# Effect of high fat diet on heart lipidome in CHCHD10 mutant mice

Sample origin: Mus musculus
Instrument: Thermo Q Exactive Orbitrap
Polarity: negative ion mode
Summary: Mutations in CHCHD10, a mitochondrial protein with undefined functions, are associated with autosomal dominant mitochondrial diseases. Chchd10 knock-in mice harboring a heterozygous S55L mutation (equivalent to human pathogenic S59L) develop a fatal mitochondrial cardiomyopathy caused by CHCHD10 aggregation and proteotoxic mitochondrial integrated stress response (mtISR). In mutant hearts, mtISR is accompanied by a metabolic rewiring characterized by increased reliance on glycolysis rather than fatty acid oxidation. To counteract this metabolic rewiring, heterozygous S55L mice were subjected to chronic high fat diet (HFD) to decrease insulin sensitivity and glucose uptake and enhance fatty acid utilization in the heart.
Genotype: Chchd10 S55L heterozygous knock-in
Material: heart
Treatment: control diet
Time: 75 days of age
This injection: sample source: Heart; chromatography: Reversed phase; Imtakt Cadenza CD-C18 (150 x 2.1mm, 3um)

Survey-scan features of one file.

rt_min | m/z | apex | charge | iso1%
20.48 | 940.6276 | 4.3e4 | - | -
20.50 | 709.4592 | 9.2e4 | 1 | 49
20.50 | 692.4499 | 5.6e4 | - | -
20.50 | 699.4310 | 5.1e4 | - | -
20.50 | 890.7283 | 4.9e4 | - | -
20.50 | 393.1720 | 4.9e4 | - | -
20.52 | 888.5761 | 1.3e5 | - | -
20.52 | 689.4017 | 1.1e5 | 1 | 45
20.52 | 1201.7678 | 6.6e4 | 1 | 62
20.52 | 725.3795 | 5.5e4 | - | -
20.52 | 727.3755 | 5.2e4 | - | -
20.52 | 985.5709 | 5.0e4 | - | -
20.52 | 585.5141 | 4.8e4 | - | -
20.54 | 595.5433 | 2.1e5 | 1 | 39
20.54 | 1239.7805 | 1.1e5 | 1 | 62
20.54 | 870.6524 | 6.3e4 | 1 | 67
20.54 | 379.1564 | 5.4e4 | - | -
20.54 | 905.5670 | 5.2e4 | - | -
20.56 | 652.5455 | 9.4e4 | - | -
20.56 | 940.5669 | 7.8e4 | 1 | 57
20.56 | 1033.7166 | 7.0e4 | 1 | 74
20.58 | 848.5799 | 3.6e5 | - | -
20.58 | 865.5736 | 2.4e5 | 1 | 38
20.58 | 679.5641 | 2.3e5 | 1 | 48
20.58 | 889.5734 | 1.3e5 | 1 | 63
20.58 | 916.5671 | 1.3e5 | - | -
20.58 | 762.6037 | 8.6e4 | 1 | 53
20.58 | 1084.7148 | 7.8e4 | 1 | 66
20.58 | 881.5668 | 7.5e4 | - | -
20.58 | 1006.6981 | 6.3e4 | - | -
20.58 | 1137.7380 | 5.8e4 | 1 | 94
20.58 | 933.5614 | 5.4e4 | 1 | 68
20.58 | 712.5663 | 5.3e4 | - | -
20.58 | 984.5563 | 5.2e4 | - | -
20.58 | 932.5631 | 4.6e4 | - | -
20.58 | 894.6243 | 4.4e4 | - | -
20.60 | 590.5506 | 3.2e5 | 1 | 38
20.60 | 662.5738 | 3.1e5 | 1 | 51
20.60 | 872.5798 | 2.4e5 | 1 | 58
20.60 | 864.5768 | 2.1e5 | - | -
20.60 | 732.5548 | 1.4e5 | 1 | 49
20.60 | 826.5600 | 1.4e5 | 1 | 49
20.60 | 715.4175 | 1.0e5 | 1 | 31
20.60 | 862.5559 | 7.8e4 | - | -
20.60 | 735.4753 | 6.3e4 | - | -
20.60 | 790.5767 | 5.8e4 | - | -
20.60 | 1079.7329 | 5.2e4 | 1 | 76
20.62 | 1007.7007 | 1.1e5 | 1 | 65
20.62 | 996.6213 | 9.0e4 | 1 | 61
20.62 | 945.6160 | 8.0e4 | - | -
20.62 | 843.5470 | 7.9e4 | - | -
20.64 | 822.6040 | 4.9e5 | 1 | 57
20.64 | 808.5857 | 1.5e5 | - | -
20.64 | 944.7068 | 1.2e5 | 1 | 33
20.64 | 1058.6991 | 1.1e5 | 1 | 54
20.64 | 777.6377 | 1.1e5 | - | -
20.64 | 787.5238 | 9.2e4 | - | -
20.64 | 980.6801 | 6.9e4 | - | -
20.66 | 936.6688 | 1.7e5 | 1 | 52
20.66 | 1010.6426 | 1.5e5 | 1 | 68
20.66 | 770.5325 | 1.4e5 | 1 | 49
20.66 | 1061.6420 | 1.0e5 | 1 | 69
20.66 | 932.6243 | 8.9e4 | - | -
20.68 | 796.5483 | 4.0e5 | 1 | 55
20.68 | 678.5611 | 1.6e5 | - | -
20.68 | 695.5474 | 1.2e5 | 1 | 50
20.68 | 959.6429 | 8.9e4 | 1 | 52
20.68 | 1044.6080 | 8.3e4 | - | -
20.68 | 1009.6250 | 7.0e4 | - | -
20.68 | 889.6715 | 5.9e4 | - | -
20.68 | 1451.8612 | 5.7e4 | 1 | 100
20.68 | 658.5457 | 4.5e4 | - | -
20.69 | 688.5891 | 5.5e5 | 1 | 51
20.69 | 993.6507 | 5.1e5 | 1 | 54
20.69 | 705.5796 | 3.7e5 | 1 | 50
20.69 | 872.6839 | 1.9e5 | 1 | 59
20.69 | 692.3411 | 1.6e5 | 1 | 36
20.69 | 841.5716 | 9.9e4 | - | -
20.69 | 999.7609 | 9.7e4 | - | -
20.69 | 407.2818 | 5.2e4 | - | -
20.71 | 846.5645 | 4.5e5 | - | -
20.71 | 902.6101 | 3.1e5 | 1 | 47
20.71 | 915.6303 | 2.8e5 | - | -
20.71 | 987.6355 | 2.1e5 | 1 | 61
20.71 | 1591.2539 | 2.0e5 | 1 | 112
20.71 | 214.4216 | 1.4e5 | - | -
20.71 | 1002.5978 | 1.1e5 | 1 | 73
20.71 | 824.6013 | 1.0e5 | 1 | 57
20.71 | 983.6218 | 8.2e4 | - | -
20.71 | 971.6532 | 7.5e4 | 1 | 78
20.71 | 1407.0587 | 6.3e4 | 2 | 152
20.71 | 1055.6223 | 6.1e4 | - | -
20.71 | 1337.8629 | 5.1e4 | 1 | 75
20.71 | 857.0131 | 5.0e4 | 1 | 58
20.73 | 942.6520 | 5.5e5 | 1 | 50
20.73 | 928.6273 | 4.5e5 | 1 | 63
20.73 | 941.6361 | 2.7e5 | - | -
20.73 | 851.6139 | 2.6e5 | 1 | 55
20.73 | 870.6223 | 2.5e5 | 1 | 53
20.73 | 910.6550 | 2.4e5 | - | -
20.73 | 1541.2383 | 2.3e5 | 1 | 118
20.73 | 1515.2226 | 1.4e5 | 1 | 93
20.73 | 909.6445 | 1.3e5 | - | -
20.73 | 819.6617 | 1.1e5 | 1 | 54
20.73 | 1005.6071 | 9.2e4 | 1 | 65
20.73 | 1065.9948 | 6.8e4 | - | -
20.73 | 214.6725 | 5.9e4 | - | -
20.73 | 901.7003 | 5.9e4 | - | -
20.73 | 858.3244 | 5.6e4 | - | -
20.73 | 944.6003 | 5.3e4 | - | -
20.73 | 919.6004 | 5.3e4 | - | -
20.73 | 898.6562 | 4.3e4 | - | -
20.75 | 1211.7491 | 3.9e5 | - | -
20.75 | 877.6293 | 3.1e5 | 1 | 55
20.75 | 998.7532 | 1.4e5 | - | -
20.75 | 1000.7200 | 8.8e4 | 2 | 143
20.75 | 970.5979 | 4.3e4 | - | -
20.77 | 814.6421 | 3.6e5 | 1 | 62
20.77 | 846.6672 | 2.7e5 | - | -
20.77 | 863.6868 | 1.1e5 | 1 | 50
20.77 | 987.7090 | 1.1e5 | 2 | 106
20.77 | 1565.2347 | 7.8e4 | - | -
20.79 | 883.6926 | 1.4e5 | 1 | 62
20.79 | 1394.5490 | 9.1e4 | 2 | 103
20.79 | 750.5814 | 5.3e4 | - | -
20.81 | 883.6284 | 1.4e5 | - | -
20.81 | 976.5854 | 1.2e5 | 1 | 61
20.81 | 1018.5962 | 6.2e4 | 1 | 87
20.81 | 831.0312 | 6.0e4 | - | -
20.81 | 570.9024 | 5.5e4 | - | -
20.83 | 961.6184 | 1.8e5 | 1 | 61
20.83 | 207.9178 | 1.1e5 | - | -
20.83 | 1381.5421 | 8.2e4 | 2 | 86
20.83 | 208.1686 | 5.1e4 | - | -
20.83 | 709.5630 | 5.1e4 | - | -
20.85 | 889.6190 | 3.1e5 | 1 | 56
20.85 | 912.6713 | 2.5e5 | - | -
20.85 | 704.5613 | 2.4e5 | - | -
20.85 | 840.6577 | 1.6e5 | 1 | 62
20.85 | 784.5857 | 1.3e5 | 1 | 49
20.85 | 972.7406 | 1.3e5 | 1 | 57
20.85 | 831.5551 | 1.0e5 | - | -
20.85 | 832.5808 | 9.2e4 | - | -
20.85 | 1567.2506 | 7.9e4 | - | -
20.85 | 980.5949 | 6.1e4 | - | -
20.85 | 945.6424 | 5.8e4 | 1 | 83
20.85 | 979.5918 | 5.8e4 | - | -
20.85 | 652.9473 | 4.7e4 | - | -
20.85 | 1044.5707 | 4.5e4 | - | -
20.87 | 967.6356 | 5.4e5 | 1 | 53
20.87 | 984.6256 | 2.0e5 | 1 | 51
20.87 | 1052.6151 | 8.9e4 | 1 | 40
20.87 | 957.6059 | 8.7e4 | 1 | 57
20.87 | 1029.6060 | 6.6e4 | 1 | 76
20.87 | 1097.8288 | 4.8e4 | - | -
20.89 | 894.6231 | 1.3e5 | 1 | 67
20.89 | 983.6149 | 1.0e5 | - | -
20.89 | 798.5605 | 7.2e4 | 1 | 52
20.89 | 1137.7375 | 5.1e4 | - | -
20.89 | 974.5955 | 4.9e4 | 1 | 57
20.89 | 808.6143 | 4.7e4 | - | -
20.91 | 933.6294 | 1.5e5 | 1 | 49
20.91 | 1061.6401 | 8.5e4 | - | -
20.91 | 849.5901 | 5.6e4 | - | -
20.91 | 1568.2543 | 5.4e4 | - | -
20.91 | 1000.6075 | 4.7e4 | - | -
20.91 | 779.3943 | 4.6e4 | - | -
20.93 | 612.5581 | 4.9e5 | 1 | 43
20.93 | 822.5661 | 1.6e5 | 1 | 56
20.93 | 1035.6247 | 1.4e5 | 1 | 47
20.93 | 906.6093 | 9.8e4 | 1 | 51
20.95 | 1215.7835 | 5.0e5 | 1 | 67
20.95 | 629.5485 | 3.9e5 | 1 | 39
20.95 | 839.5566 | 8.8e4 | - | -
20.95 | 792.5930 | 8.0e4 | 1 | 53
20.95 | 954.6432 | 6.4e4 | 1 | 83
20.95 | 932.6220 | 6.4e4 | - | -
20.95 | 1011.6452 | 6.2e4 | - | -
20.95 | 1238.7668 | 5.7e4 | - | -
20.95 | 1001.6163 | 5.7e4 | - | -
20.95 | 604.5261 | 4.4e4 | - | -
20.95 | 879.5923 | 4.4e4 | - | -
20.97 | 1212.7524 | 2.5e5 | - | -
20.97 | 769.6243 | 2.2e5 | 1 | 53
20.97 | 1031.7343 | 1.8e5 | 1 | 62
20.97 | 903.6478 | 6.2e4 | 1 | 43
20.97 | 1296.7275 | 5.2e4 | 1 | 64
20.97 | 723.5791 | 4.8e4 | - | -
20.97 | 783.6052 | 4.5e4 | - | -
21.01 | 1279.7360 | 5.9e4 | 1 | 69
21.03 | 798.6033 | 5.1e5 | 1 | 47
21.03 | 692.5454 | 1.1e5 | 1 | 40
21.03 | 866.5918 | 9.2e4 | 1 | 63
21.03 | 900.5980 | 8.6e4 | - | -
21.05 | 614.5291 | 4.8e5 | 1 | 41
21.05 | 693.5795 | 1.9e5 | 1 | 53
21.05 | 907.6947 | 1.6e5 | 1 | 65
21.05 | 673.5744 | 1.0e5 | 1 | 49
21.05 | 726.5820 | 7.6e4 | 1 | 43
21.07 | 756.5898 | 3.8e5 | 1 | 47
